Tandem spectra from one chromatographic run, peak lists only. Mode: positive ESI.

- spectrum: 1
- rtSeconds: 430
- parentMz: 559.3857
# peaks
133.077 | 5103; 158.970 | 4897; 163.150 | 6528; 167.017 | 4695; 205.113 | 5410; 245.083 | 4285
263.179 | 4897; 285.173 | 3774; 304.192 | 4082; 305.179 | 3774; 320.242 | 3979; 322.972 | 3774
331.872 | 3674; 349.743 | 3674; 354.962 | 3979; 389.891 | 4592; 502.275 | 3774; 556.441 | 4695
557.301 | 3877; 557.361 | 4490; 557.481 | 4082; 559.381 | 10000
$$$$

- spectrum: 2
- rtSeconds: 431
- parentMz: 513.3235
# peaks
95.090 | 5605; 107.083 | 5454; 139.069 | 6665; 143.017 | 7578; 163.911 | 5454; 170.102 | 5908
179.059 | 7271; 202.105 | 5908; 230.113 | 6816; 246.212 | 6211; 267.092 | 8032; 287.207 | 5908
335.300 | 5454; 395.243 | 6362; 413.744 | 6362; 447.406 | 5757; 450.345 | 10000; 484.757 | 8335
493.433 | 5454; 497.300 | 7119; 511.439 | 6665; 513.319 | 5605
$$$$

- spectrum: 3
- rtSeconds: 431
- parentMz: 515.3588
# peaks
95.004 | 1516; 96.954 | 2512; 139.114 | 1896; 160.918 | 1659; 174.132 | 2228; 187.106 | 1564
215.138 | 1754; 220.878 | 1659; 243.276 | 2133; 255.216 | 1516; 318.904 | 1516; 393.239 | 1611
410.386 | 2085; 456.210 | 1707; 467.787 | 1896; 471.263 | 1896; 479.460 | 1848; 496.497 | 1659
498.491 | 1611; 510.112 | 1564; 513.394 | 3318; 515.353 | 10000
$$$$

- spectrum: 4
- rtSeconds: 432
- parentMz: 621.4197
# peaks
124.087 | 4377; 149.134 | 6128; 155.062 | 5501; 182.953 | 4751; 194.882 | 4251; 205.906 | 4625
216.923 | 5627; 263.192 | 5627; 295.969 | 6001; 313.180 | 8501; 314.179 | 7630; 332.652 | 4251
373.817 | 4503; 384.850 | 4503; 386.233 | 5000; 437.338 | 5000; 487.100 | 5378; 552.842 | 5501
553.393 | 9006; 578.325 | 4377; 578.440 | 4503; 619.403 | 10000
$$$$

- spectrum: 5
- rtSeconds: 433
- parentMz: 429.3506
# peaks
90.972 | 3105; 152.131 | 3333; 167.107 | 3560; 175.152 | 3408; 177.186 | 3105; 190.113 | 3257
198.912 | 3789; 205.173 | 3711; 245.172 | 3940; 245.233 | 3105; 258.177 | 3560; 291.201 | 3257
300.265 | 3333; 312.250 | 3484; 328.256 | 8408; 342.283 | 3105; 356.265 | 8940; 381.181 | 3865
385.940 | 3105; 412.313 | 10000; 413.328 | 3560; 429.349 | 5078
$$$$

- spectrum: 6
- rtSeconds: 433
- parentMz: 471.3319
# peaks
129.993 | 4299; 134.096 | 3645; 155.173 | 4019; 163.148 | 3738; 164.138 | 4111; 192.961 | 3271
204.188 | 3926; 204.845 | 4299; 216.782 | 3831; 224.162 | 4485; 242.916 | 4861; 301.224 | 4954
309.203 | 4766; 332.983 | 3645; 337.161 | 3552; 344.699 | 3645; 349.207 | 4019; 368.277 | 5513
368.358 | 5605; 384.288 | 3364; 451.246 | 3457; 471.328 | 10000
$$$$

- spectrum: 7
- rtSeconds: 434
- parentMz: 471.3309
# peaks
64.958 | 1024; 103.095 | 1234; 119.085 | 1155; 133.063 | 1129; 133.976 | 919; 138.132 | 1024
165.098 | 945; 173.096 | 1287; 198.127 | 919; 213.114 | 1181; 246.928 | 1260; 329.302 | 945
350.681 | 892; 369.359 | 1076; 397.010 | 1444; 399.218 | 971; 402.154 | 1050; 442.289 | 971
461.356 | 971; 461.822 | 1497; 469.350 | 997; 471.327 | 10000
$$$$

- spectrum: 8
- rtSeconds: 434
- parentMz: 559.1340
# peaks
58.033 | 10000; 74.952 | 5734; 133.095 | 6391; 141.133 | 6064; 149.049 | 7209; 154.084 | 7540
163.079 | 7867; 174.179 | 7375; 184.891 | 7375; 191.179 | 7209; 202.088 | 8193; 213.160 | 7209
221.126 | 5899; 271.972 | 5899; 295.018 | 6391; 347.127 | 7209; 395.350 | 7209; 479.417 | 7048
481.904 | 6718; 519.183 | 8846; 557.360 | 7209; 557.435 | 8359
$$$$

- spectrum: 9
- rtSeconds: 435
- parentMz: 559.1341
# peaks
151.107 | 6223; 168.096 | 4513; 175.126 | 6342; 177.107 | 5487; 184.888 | 5611; 210.129 | 4513
227.046 | 5122; 229.084 | 5000; 251.168 | 4635; 257.894 | 5487; 265.859 | 4513; 271.998 | 4513
301.141 | 4513; 315.175 | 10000; 316.169 | 4635; 341.123 | 5122; 389.259 | 5855; 425.317 | 5122
469.320 | 6710; 477.483 | 5244; 479.329 | 7808; 522.303 | 5855
$$$$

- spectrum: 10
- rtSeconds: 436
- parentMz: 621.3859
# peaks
157.088 | 5916; 169.185 | 6621; 190.121 | 5493; 245.769 | 5636; 275.182 | 7468; 282.263 | 5636
292.847 | 8030; 311.294 | 6621; 312.294 | 5636; 315.170 | 6059; 322.222 | 5636; 327.870 | 6197
337.838 | 5773; 357.152 | 6340; 401.228 | 5773; 474.162 | 6340; 553.244 | 5916; 563.218 | 6197
581.474 | 10000; 610.884 | 6197; 618.404 | 6197; 619.573 | 5636
$$$$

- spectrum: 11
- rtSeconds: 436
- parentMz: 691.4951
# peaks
129.988 | 2629; 142.095 | 2400; 159.973 | 2400; 161.017 | 2172; 173.116 | 3086; 226.953 | 2285
231.207 | 2800; 249.194 | 2686; 271.149 | 3142; 291.881 | 2457; 371.673 | 2285; 389.817 | 2172
429.754 | 3086; 461.800 | 2057; 468.937 | 2800; 483.285 | 2229; 547.407 | 2172; 553.368 | 2400
567.321 | 2571; 584.078 | 2285; 647.491 | 2114; 691.493 | 10000
$$$$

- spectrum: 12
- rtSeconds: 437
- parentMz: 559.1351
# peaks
105.005 | 2056; 163.148 | 1963; 164.163 | 2664; 205.184 | 2756; 213.009 | 2009; 233.142 | 2571
251.159 | 1963; 277.856 | 2103; 283.049 | 1869; 284.025 | 2009; 284.807 | 2150; 315.179 | 3083
355.060 | 2290; 418.409 | 2571; 463.106 | 2196; 520.364 | 2150; 521.885 | 1869; 540.430 | 2336
543.999 | 2196; 556.319 | 2103; 557.505 | 2290; 559.130 | 10000
$$$$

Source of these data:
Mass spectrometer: maXis
This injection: run type: standard; extract: methanol; dose: 10 µM
Title: NIH Pharmacologically Active Library
